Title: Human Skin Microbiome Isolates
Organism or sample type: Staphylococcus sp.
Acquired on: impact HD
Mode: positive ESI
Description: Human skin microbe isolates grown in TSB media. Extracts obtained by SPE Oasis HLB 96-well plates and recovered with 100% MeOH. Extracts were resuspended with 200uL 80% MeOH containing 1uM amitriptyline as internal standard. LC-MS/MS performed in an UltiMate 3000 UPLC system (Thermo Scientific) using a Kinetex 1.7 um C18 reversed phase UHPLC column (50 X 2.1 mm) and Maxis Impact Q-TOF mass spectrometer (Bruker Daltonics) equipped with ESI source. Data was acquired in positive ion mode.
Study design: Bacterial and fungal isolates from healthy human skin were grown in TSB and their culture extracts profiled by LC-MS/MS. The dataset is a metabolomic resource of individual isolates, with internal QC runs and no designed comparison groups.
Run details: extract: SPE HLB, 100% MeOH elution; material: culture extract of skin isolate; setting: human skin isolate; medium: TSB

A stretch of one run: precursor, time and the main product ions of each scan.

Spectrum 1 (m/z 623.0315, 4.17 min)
289.9305,7 / 331.9431,12 / 351.9497,9 / 393.9626,22 / 413.9692,15 / 415.9655,14 / 455.9813,19 / 457.9776,7 / 475.9896,23 / 477.9853,39 / 540.0038,100 / 541.0050,10 / 558.0137,33 / 623.0314,86

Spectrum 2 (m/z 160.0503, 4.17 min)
82.9446,10 / 83.9778,11 / 92.9865,40 / 98.9427,9 / 111.9976,11 / 112.9604,16 / 115.0231,31 / 117.0281,20 / 130.0360,100 / 131.0399,17 / 132.0527,23 / 142.0359,8 / 143.0450,31 / 160.0508,31

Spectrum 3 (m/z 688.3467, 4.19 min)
130.9734,17 / 148.9870,15 / 150.9816,16 / 168.9943,8 / 183.1274,36 / 211.1236,50 / 229.1370,18 / 268.0576,14 / 326.1945,19 / 335.1385,100 / 336.1399,23 / 363.1370,34 / 460.1889,9 / 622.0266,8

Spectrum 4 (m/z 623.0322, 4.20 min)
289.9304,8 / 331.9439,13 / 351.9512,10 / 393.9628,25 / 413.9692,15 / 415.9659,15 / 455.9825,21 / 457.9786,7 / 475.9901,24 / 477.9854,40 / 540.0041,100 / 541.0069,10 / 558.0151,35 / 623.0325,91

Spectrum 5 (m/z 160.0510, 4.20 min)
65.9654,4 / 82.9440,10 / 83.9787,16 / 92.9858,29 / 111.9974,5 / 115.0241,23 / 117.0279,25 / 118.0350,6 / 120.0257,8 / 130.0365,100 / 131.0395,5 / 132.0519,24 / 143.0458,26 / 160.0501,33

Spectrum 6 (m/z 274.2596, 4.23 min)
70.0263,3 / 88.0406,6 / 91.0191,3 / 102.0589,3 / 106.0541,11 / 112.0808,2 / 130.9730,3 / 205.0813,2 / 218.0879,2 / 230.2330,2 / 256.2478,15 / 257.2516,4 / 272.2202,2 / 274.2592,100

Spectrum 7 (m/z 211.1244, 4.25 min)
70.0260,84 / 86.0617,37 / 98.0267,100 / 111.9968,11 / 114.0602,49 / 122.0546,14 / 127.0570,15 / 138.1011,48 / 153.0417,11 / 154.0481,78 / 155.1278,11 / 183.1267,29 / 194.0946,11 / 211.1250,81

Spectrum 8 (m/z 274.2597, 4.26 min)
88.0400,11 / 102.0589,6 / 106.0534,13 / 117.0385,8 / 130.9746,5 / 155.0623,3 / 191.0660,4 / 212.2143,5 / 218.0893,3 / 230.2262,3 / 233.1132,2 / 256.2472,23 / 257.2528,3 / 274.2590,100

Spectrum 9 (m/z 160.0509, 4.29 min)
71.9128,6 / 82.9449,10 / 83.9786,9 / 92.9863,31 / 98.9854,6 / 112.9602,10 / 115.0235,18 / 117.0275,16 / 130.0363,100 / 130.9729,8 / 132.0517,24 / 143.0463,26 / 144.0460,6 / 160.0499,36

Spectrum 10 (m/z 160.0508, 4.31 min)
82.9431,14 / 83.9800,7 / 92.9856,18 / 103.0227,5 / 111.9975,6 / 112.9605,6 / 115.0229,28 / 117.0246,8 / 130.0364,100 / 131.0434,15 / 132.0531,19 / 142.0402,5 / 143.0467,23 / 160.0509,29

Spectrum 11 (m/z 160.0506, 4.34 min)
83.9776,13 / 92.9858,20 / 101.9943,6 / 111.9966,13 / 112.9599,9 / 115.0223,24 / 117.0265,13 / 121.0006,6 / 130.0365,100 / 131.0398,20 / 132.0531,17 / 143.0456,30 / 158.0342,7 / 160.0510,26

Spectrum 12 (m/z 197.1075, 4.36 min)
70.0270,45 / 72.0431,23 / 82.9455,7 / 98.0267,57 / 100.0419,18 / 111.9960,7 / 124.0824,71 / 126.0479,8 / 137.0437,8 / 141.1124,14 / 153.0397,23 / 154.0482,100 / 169.1103,33 / 197.1069,49

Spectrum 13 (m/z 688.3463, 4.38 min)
70.0261,8 / 116.0390,14 / 183.1259,76 / 184.1295,8 / 211.1251,48 / 212.1268,11 / 250.0455,12 / 268.0576,27 / 326.1962,16 / 335.1400,100 / 336.1418,20 / 363.1368,75 / 364.1384,21 / 460.1905,15

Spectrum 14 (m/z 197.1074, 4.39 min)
70.0264,45 / 72.0424,13 / 98.0273,62 / 100.0434,15 / 124.0813,35 / 130.9707,7 / 132.9354,5 / 141.1110,12 / 153.0419,15 / 154.0479,100 / 155.0550,5 / 169.1091,34 / 180.0783,6 / 197.1077,39

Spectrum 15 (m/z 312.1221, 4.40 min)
130.9733,5 / 140.0219,6 / 148.9854,10 / 167.0363,60 / 168.0437,6 / 185.0478,100 / 186.0523,5 / 194.0513,4 / 195.0352,11 / 213.0459,19 / 248.0992,22 / 266.1134,55 / 267.1168,7 / 312.1226,7

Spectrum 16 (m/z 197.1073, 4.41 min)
70.0263,41 / 72.0441,15 / 98.0271,45 / 98.9432,8 / 100.0418,8 / 111.9966,9 / 124.0826,37 / 127.0568,7 / 141.1117,16 / 153.0408,14 / 154.0485,100 / 169.1094,37 / 180.0766,10 / 197.1078,35

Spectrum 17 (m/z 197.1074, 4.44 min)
70.0261,44 / 72.0430,24 / 98.0268,63 / 100.0432,14 / 124.0821,58 / 124.9905,9 / 126.0503,9 / 130.9735,9 / 141.1113,15 / 153.0402,15 / 154.0471,100 / 155.0549,9 / 169.1092,31 / 197.1062,41

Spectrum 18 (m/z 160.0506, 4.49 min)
82.9444,10 / 83.9796,6 / 92.9872,30 / 98.9422,9 / 111.9959,12 / 115.0221,22 / 117.0259,25 / 130.0364,100 / 130.9750,8 / 131.0409,10 / 132.0524,19 / 142.0372,7 / 143.0468,28 / 160.0515,37

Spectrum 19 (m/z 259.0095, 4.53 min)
98.9418,4 / 100.9595,4 / 112.0010,3 / 112.9594,16 / 130.9725,100 / 148.9858,58 / 166.9531,5 / 166.9992,14 / 184.9665,7 / 185.0147,4 / 197.1065,4 / 223.0276,3

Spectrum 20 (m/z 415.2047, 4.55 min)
91.0196,6 / 99.0106,2 / 104.0317,1 / 105.0343,2 / 107.0535,10 / 115.0232,1 / 117.0394,3 / 119.0551,100 / 120.0585,13 / 133.0369,4 / 135.0532,17 / 136.0555,2 / 148.9858,2 / 187.0041,2

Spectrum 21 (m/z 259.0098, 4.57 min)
98.0261,6 / 98.9420,9 / 100.9578,6 / 112.9599,18 / 118.9713,4 / 130.9729,100 / 148.9857,70 / 149.9902,4 / 166.9547,9 / 166.9991,27 / 184.9676,10 / 186.9617,5 / 197.1097,6

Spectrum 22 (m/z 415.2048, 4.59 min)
84.9928,2 / 91.0196,3 / 105.0374,2 / 107.0534,11 / 119.0555,100 / 120.0587,10 / 133.0376,2 / 135.0519,12 / 148.9865,3 / 166.9529,2 / 187.0042,2

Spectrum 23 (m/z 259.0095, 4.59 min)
86.9374,3 / 98.9407,9 / 100.9571,3 / 112.9610,7 / 116.9537,4 / 130.9725,100 / 136.0465,5 / 148.9851,56 / 166.9507,7 / 166.9988,17 / 184.9672,5 / 185.0130,3 / 186.9636,4 / 223.0329,6

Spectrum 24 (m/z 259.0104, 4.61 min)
86.9406,3 / 98.9422,11 / 112.9589,12 / 116.9547,3 / 130.9725,100 / 148.9851,55 / 159.0951,5 / 166.9529,12 / 166.9979,21 / 184.9665,5 / 186.9640,5 / 223.0313,7

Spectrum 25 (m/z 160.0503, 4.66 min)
92.9870,24 / 98.9388,6 / 98.9867,8 / 115.0226,24 / 117.0280,17 / 130.0365,100 / 130.9744,7 / 131.0415,12 / 132.0531,24 / 142.0396,9 / 143.0462,25 / 160.0512,33

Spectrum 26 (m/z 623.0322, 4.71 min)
289.9301,7 / 331.9426,13 / 351.9498,11 / 393.9631,25 / 413.9704,17 / 415.9658,14 / 455.9832,20 / 457.9804,7 / 475.9894,22 / 477.9857,37 / 540.0036,100 / 541.0052,9 / 558.0157,35 / 623.0316,90

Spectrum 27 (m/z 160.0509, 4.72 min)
82.9456,7 / 83.9786,11 / 92.9867,17 / 111.9979,6 / 115.0233,18 / 116.0263,6 / 117.0263,16 / 118.0313,5 / 130.0360,100 / 130.9731,7 / 131.0399,16 / 132.0513,11 / 143.0464,21 / 160.0497,20

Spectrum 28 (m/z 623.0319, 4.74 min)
289.9297,8 / 331.9428,12 / 351.9497,10 / 393.9634,24 / 413.9698,15 / 415.9647,15 / 455.9821,21 / 457.9770,6 / 475.9887,24 / 477.9853,41 / 540.0046,100 / 541.0064,11 / 558.0148,34 / 623.0317,89

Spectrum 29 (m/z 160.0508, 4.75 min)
89.9795,4 / 92.9854,22 / 98.9398,5 / 105.0346,5 / 112.9613,6 / 115.0247,13 / 117.0258,9 / 130.0360,100 / 130.9722,6 / 131.0400,8 / 132.0514,12 / 142.0392,10 / 143.0453,23 / 160.0501,23

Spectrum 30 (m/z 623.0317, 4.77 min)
289.9301,7 / 331.9433,13 / 351.9511,9 / 393.9627,23 / 413.9705,13 / 415.9660,14 / 455.9821,21 / 457.9778,7 / 475.9897,23 / 477.9850,38 / 540.0039,100 / 541.0046,9 / 558.0142,33 / 623.0320,85

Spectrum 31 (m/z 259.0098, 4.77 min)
86.9395,5 / 98.9430,8 / 100.9573,10 / 112.9597,7 / 130.9724,100 / 136.0501,5 / 148.9860,55 / 149.9879,4 / 155.0376,4 / 166.9554,14 / 166.9981,11 / 184.9647,6 / 197.1074,5 / 223.0285,8

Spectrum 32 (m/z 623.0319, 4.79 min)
289.9297,9 / 331.9420,14 / 351.9506,10 / 393.9637,22 / 413.9699,16 / 415.9664,15 / 455.9827,21 / 457.9771,6 / 475.9896,24 / 477.9855,41 / 540.0040,100 / 541.0056,10 / 558.0150,31 / 623.0309,83

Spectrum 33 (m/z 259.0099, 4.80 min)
98.9403,12 / 100.9579,4 / 107.0163,9 / 111.9964,4 / 112.9606,12 / 130.9729,100 / 148.9857,49 / 166.9543,12 / 166.9962,18 / 184.9659,14

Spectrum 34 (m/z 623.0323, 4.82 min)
289.9302,9 / 331.9428,15 / 351.9508,10 / 393.9633,24 / 413.9693,15 / 415.9662,15 / 455.9815,22 / 457.9783,6 / 475.9895,26 / 477.9848,40 / 540.0035,100 / 541.0066,9 / 558.0145,37 / 623.0312,86

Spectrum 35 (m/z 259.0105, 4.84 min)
98.9400,9 / 100.9583,6 / 112.9608,4 / 130.9733,100 / 148.9857,67 / 166.9548,6 / 166.9978,17 / 168.9506,4 / 184.9660,8

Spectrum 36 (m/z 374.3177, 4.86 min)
85.0651,3 / 130.9732,17 / 148.9848,10 / 166.9984,6 / 184.9690,2 / 223.0287,8 / 255.2151,100 / 256.2195,25 / 257.2188,3 / 374.3193,5

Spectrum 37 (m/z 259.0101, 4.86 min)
98.9419,10 / 100.9579,4 / 130.9731,100 / 131.9787,6 / 136.0446,4 / 148.9862,50 / 166.9539,9 / 166.9976,16 / 184.9674,5

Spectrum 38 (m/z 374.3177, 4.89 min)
130.9728,26 / 148.9849,19 / 167.0031,7 / 176.9823,3 / 223.0305,16 / 255.2155,100 / 256.2175,13 / 374.3214,6

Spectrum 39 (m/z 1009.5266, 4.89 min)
148.9855,4 / 150.9802,5 / 169.0018,6 / 212.0843,28 / 247.0872,7 / 301.1023,6 / 327.1209,21 / 344.1464,100 / 345.1475,18 / 378.0838,7 / 530.2184,5 / 644.2538,10 / 743.3326,6 / 1009.5262,11

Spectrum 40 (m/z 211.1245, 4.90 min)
70.0270,61 / 72.0064,12 / 86.0608,28 / 98.0268,79 / 110.0279,15 / 114.0599,31 / 130.9729,12 / 138.1003,58 / 153.0392,11 / 154.0480,100 / 155.0529,13 / 183.1267,42 / 194.0963,15 / 211.1243,87

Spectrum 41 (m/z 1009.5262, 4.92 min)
150.9816,5 / 168.9966,4 / 212.0857,14 / 213.0903,3 / 247.0872,8 / 299.1276,3 / 327.1175,18 / 328.1231,5 / 344.1461,100 / 345.1500,18 / 378.0877,4 / 530.2224,4 / 644.2601,7 / 1009.5253,6

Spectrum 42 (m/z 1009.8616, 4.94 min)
150.9807,7 / 212.0825,12 / 213.0881,4 / 247.0881,7 / 327.1193,22 / 344.1461,100 / 345.1534,17 / 346.1469,4 / 360.0768,4 / 378.0894,7 / 525.1697,6 / 530.2119,4 / 644.2598,7 / 1009.8528,9

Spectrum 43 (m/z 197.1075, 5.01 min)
70.0266,43 / 72.0424,20 / 98.0264,38 / 100.0431,9 / 111.9949,6 / 112.0833,4 / 124.0825,53 / 141.1111,21 / 153.0400,22 / 154.0478,100 / 155.0517,7 / 169.1075,19 / 180.0777,7 / 197.1077,42

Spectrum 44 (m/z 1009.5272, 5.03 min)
148.9861,4 / 150.9858,5 / 212.0821,15 / 213.0817,5 / 247.0887,11 / 327.1180,19 / 344.1455,100 / 345.1447,17 / 378.0861,9 / 525.1707,4 / 644.2595,5 / 663.8290,4 / 1009.5194,10

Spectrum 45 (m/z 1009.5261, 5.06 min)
150.9817,10 / 168.9954,6 / 212.0817,23 / 223.0296,6 / 327.1194,21 / 344.1452,100 / 345.1490,22 / 378.0910,10 / 379.0930,6 / 624.2262,5 / 645.2568,5 / 1009.5295,15

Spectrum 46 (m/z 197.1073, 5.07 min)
70.0267,44 / 72.0416,10 / 98.0266,64 / 100.0422,11 / 124.0818,44 / 137.0435,6 / 141.1091,12 / 153.0402,20 / 154.0479,100 / 155.0562,8 / 158.0086,6 / 169.1086,23 / 180.0761,7 / 197.1085,30

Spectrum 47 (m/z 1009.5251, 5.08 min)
168.9952,5 / 212.0871,15 / 283.2456,6 / 327.1216,11 / 328.1265,11 / 344.1462,100 / 345.1501,15 / 346.1548,6 / 644.2800,7 / 1009.5303,20

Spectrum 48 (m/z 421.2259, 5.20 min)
98.9415,15 / 112.9593,18 / 130.9742,85 / 146.9555,89 / 148.9857,52 / 167.0005,23 / 203.0254,20 / 205.0172,14 / 211.1273,20 / 221.0364,27 / 247.9154,13 / 321.1341,78 / 419.1767,36 / 421.2255,100

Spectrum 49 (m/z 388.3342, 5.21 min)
114.0610,12 / 130.9771,11 / 132.0737,62 / 148.9858,8 / 150.0877,5 / 166.9937,5 / 283.2493,100 / 284.2567,22 / 388.3321,14

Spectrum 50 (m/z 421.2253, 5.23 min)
98.9429,21 / 112.9607,11 / 130.9727,100 / 146.9545,30 / 148.9859,59 / 166.9992,18 / 187.1264,9 / 221.0347,23 / 290.9147,10 / 321.1322,35 / 331.9438,11 / 371.9594,10 / 419.1772,15 / 421.2274,73

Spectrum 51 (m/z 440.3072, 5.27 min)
122.0302,5 / 197.1088,5 / 247.1419,6 / 437.1971,6 / 438.1876,13 / 440.3091,100

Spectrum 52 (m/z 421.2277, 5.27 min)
98.9420,17 / 105.0379,12 / 112.9602,21 / 130.9717,100 / 146.9563,13 / 148.9851,61 / 149.9882,13 / 166.9953,13 / 187.0120,13 / 211.1217,15 / 245.9184,13 / 313.2591,12 / 331.9470,16 / 362.2495,32

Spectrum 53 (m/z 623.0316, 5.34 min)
289.9293,7 / 331.9420,13 / 351.9510,9 / 393.9631,24 / 413.9699,15 / 415.9664,12 / 455.9820,19 / 457.9780,8 / 475.9886,22 / 477.9852,43 / 540.0038,100 / 541.0083,9 / 558.0150,33 / 623.0315,84

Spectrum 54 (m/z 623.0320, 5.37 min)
289.9293,7 / 331.9436,14 / 351.9510,10 / 393.9623,23 / 413.9698,17 / 415.9653,13 / 455.9816,19 / 457.9794,5 / 475.9896,24 / 477.9854,39 / 540.0037,100 / 541.0062,10 / 558.0146,35 / 623.0313,86

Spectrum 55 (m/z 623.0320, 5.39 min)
289.9304,7 / 331.9422,12 / 351.9497,8 / 393.9629,24 / 413.9698,15 / 415.9664,14 / 455.9822,21 / 457.9790,6 / 475.9896,22 / 477.9850,40 / 540.0034,100 / 541.0067,9 / 558.0148,35 / 623.0314,79

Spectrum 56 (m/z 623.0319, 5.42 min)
289.9299,7 / 331.9434,11 / 351.9509,9 / 393.9630,21 / 413.9700,15 / 415.9664,13 / 455.9827,19 / 457.9799,6 / 475.9890,22 / 477.9849,38 / 540.0037,100 / 541.0073,8 / 558.0148,34 / 623.0319,85

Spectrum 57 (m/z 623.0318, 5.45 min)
289.9285,8 / 331.9432,12 / 351.9502,9 / 393.9626,24 / 413.9698,15 / 415.9651,13 / 455.9823,21 / 457.9786,7 / 475.9898,23 / 477.9844,39 / 540.0043,100 / 541.0068,8 / 558.0151,32 / 623.0316,87

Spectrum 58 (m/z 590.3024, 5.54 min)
244.0713,5 / 311.2823,100 / 312.2849,28 / 313.2943,4 / 510.3406,3 / 511.3467,2 / 547.2861,8 / 590.3027,2

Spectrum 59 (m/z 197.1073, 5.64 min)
70.0264,43 / 72.0437,9 / 98.0267,47 / 100.0444,5 / 124.0835,26 / 133.0508,5 / 136.0202,5 / 141.1133,6 / 152.0844,5 / 153.0413,16 / 154.0481,100 / 169.1094,21 / 180.0813,6 / 197.1063,28

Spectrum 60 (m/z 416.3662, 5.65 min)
72.9905,3 / 88.0407,8 / 109.0682,3 / 114.0597,8 / 115.0623,2 / 119.0542,3 / 132.0730,77 / 133.0782,5 / 150.0849,10 / 283.2495,5 / 311.2829,100 / 312.2854,31 / 313.2886,4 / 416.3671,27
